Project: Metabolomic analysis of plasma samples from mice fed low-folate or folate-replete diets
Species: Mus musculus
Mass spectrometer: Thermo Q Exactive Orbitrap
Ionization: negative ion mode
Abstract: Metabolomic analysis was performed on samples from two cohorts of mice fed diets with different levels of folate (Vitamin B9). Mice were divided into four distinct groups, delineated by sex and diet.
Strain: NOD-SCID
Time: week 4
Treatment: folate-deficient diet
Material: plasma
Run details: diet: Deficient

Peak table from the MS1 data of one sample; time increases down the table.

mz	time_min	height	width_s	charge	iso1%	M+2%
103.414	18.04	2.6e4	12	-	-	-
180.927	18.04	2.5e4	7	-	-	-
240.950	18.04	2.4e4	25	-	-	-
966.684	18.04	2.4e4	13	-	-	-
91.040	18.04	2.0e4	13	-	-	-
371.067	18.04	1.9e4	12	-	-	-
246.943	18.06	2.1e5	12	-	-	-
202.953	18.06	2.0e5	12	-	-	-
204.971	18.06	1.5e5	14	-	-	-
348.388	18.06	1.3e5	23	2	56	-
772.250	18.06	1.2e5	20	2	72	-
792.247	18.06	1.2e5	21	2	57	-
270.943	18.06	1.1e5	12	-	-	-
789.743	18.06	9.2e4	18	-	-	-
484.851	18.06	8.5e4	21	-	-	-
310.936	18.06	8.1e4	9	-	-	-
845.230	18.06	7.6e4	19	2	68	-
182.989	18.06	7.4e4	14	-	-	-
190.955	18.06	5.4e4	13	-	-	-
560.819	18.06	5.2e4	13	-	-	-
825.398	18.06	5.1e4	18	-	-	-
580.314	18.06	5.0e4	20	-	-	-
944.361	18.06	4.1e4	8	-	-	-
277.925	18.06	4.1e4	9	-	-	-
693.766	18.06	4.1e4	30	-	-	-
416.900	18.06	3.7e4	15	-	-	-
832.716	18.06	3.6e4	14	-	-	-
100.002	18.06	3.0e4	11	-	-	-
85.752	18.06	2.8e4	11	-	-	-
177.092	18.06	2.7e4	23	-	-	-
237.933	18.06	2.6e4	9	-	-	-
164.978	18.06	2.5e4	13	-	-	-
787.403	18.06	2.2e4	21	-	-	-
139.051	18.06	2.2e4	5	-	-	-
145.984	18.08	1.8e5	12	-	-	-
873.384	18.08	1.7e5	18	-	-	-
613.302	18.08	8.1e4	19	2	111	-
860.721	18.08	7.7e4	8	-	-	-
898.211	18.08	7.7e4	17	-	-	-
125.900	18.08	7.6e4	11	-	-	-
114.936	18.08	7.6e4	30	-	-	-
970.689	18.08	7.3e4	23	-	-	-
200.958	18.08	6.6e4	20	-	-	-
826.734	18.08	6.2e4	20	-	-	-
873.718	18.08	5.8e4	21	-	-	-
661.452	18.08	3.9e4	17	-	-	-
697.109	18.08	3.6e4	17	3	85	-
684.112	18.08	3.6e4	14	-	-	-
79.865	18.08	3.5e4	17	-	-	-
155.083	18.08	2.5e4	40	-	-	-
116.080	18.08	2.2e4	20	-	-	-
70.313	18.08	2.0e4	18	-	-	-
652.792	18.10	1.0e5	24	-	-	-
983.678	18.10	1.0e5	15	-	-	-
82.975	18.10	9.9e4	8	-	-	-
825.232	18.10	8.4e4	20	2	151	-
633.297	18.10	8.4e4	21	-	-	-
825.064	18.10	7.9e4	18	-	-	-
719.267	18.10	7.9e4	23	2	104	-
732.430	18.10	6.2e4	13	-	-	-
256.927	18.10	5.0e4	11	-	-	-
372.894	18.10	4.7e4	19	-	-	-
294.898	18.10	4.6e4	11	-	-	-
306.922	18.10	4.0e4	21	-	-	-
909.371	18.10	2.8e4	18	-	-	-
482.872	18.10	2.5e4	18	-	-	-
838.063	18.12	1.9e5	18	-	-	-
950.694	18.12	1.2e5	19	-	-	-
666.283	18.12	9.7e4	19	2	60	-
803.074	18.12	7.5e4	18	-	-	-
560.318	18.12	7.4e4	13	-	-	-
754.422	18.12	7.2e4	14	3	95	-
895.708	18.12	6.3e4	15	-	-	-
838.730	18.12	5.9e4	18	-	-	-
957.186	18.12	5.6e4	14	-	-	-
951.194	18.12	4.4e4	14	-	-	-
462.850	18.12	2.6e4	16	-	-	-
967.185	18.12	2.6e4	9	-	-	-
904.203	18.12	2.3e4	14	-	-	-
312.904	18.12	2.3e4	8	-	-	-
886.712	18.12	2.2e4	18	-	-	-
122.932	18.12	2.0e4	9	-	-	-
93.861	18.12	1.8e4	12	-	-	-
897.710	18.14	2.1e5	21	-	-	-
895.374	18.14	1.9e5	17	-	-	-
314.901	18.14	1.2e5	25	-	-	-
739.262	18.14	9.8e4	21	2	83	-
266.930	18.14	6.0e4	27	-	-	-
979.348	18.14	4.9e4	17	-	-	-
102.990	18.14	4.8e4	18	-	-	-
683.778	18.14	4.1e4	8	-	-	-
158.989	18.14	2.6e4	12	-	-	-
82.087	18.14	2.3e4	7	-	-	-
526.829	18.16	1.2e5	24	-	-	-
758.759	18.16	7.7e4	21	-	-	-
878.215	18.16	7.0e4	19	2	90	-
852.719	18.16	6.2e4	24	-	-	-
755.756	18.16	3.9e4	8	-	-	-
442.866	18.16	3.4e4	24	-	-	-
162.906	18.16	3.2e4	12	-	-	-
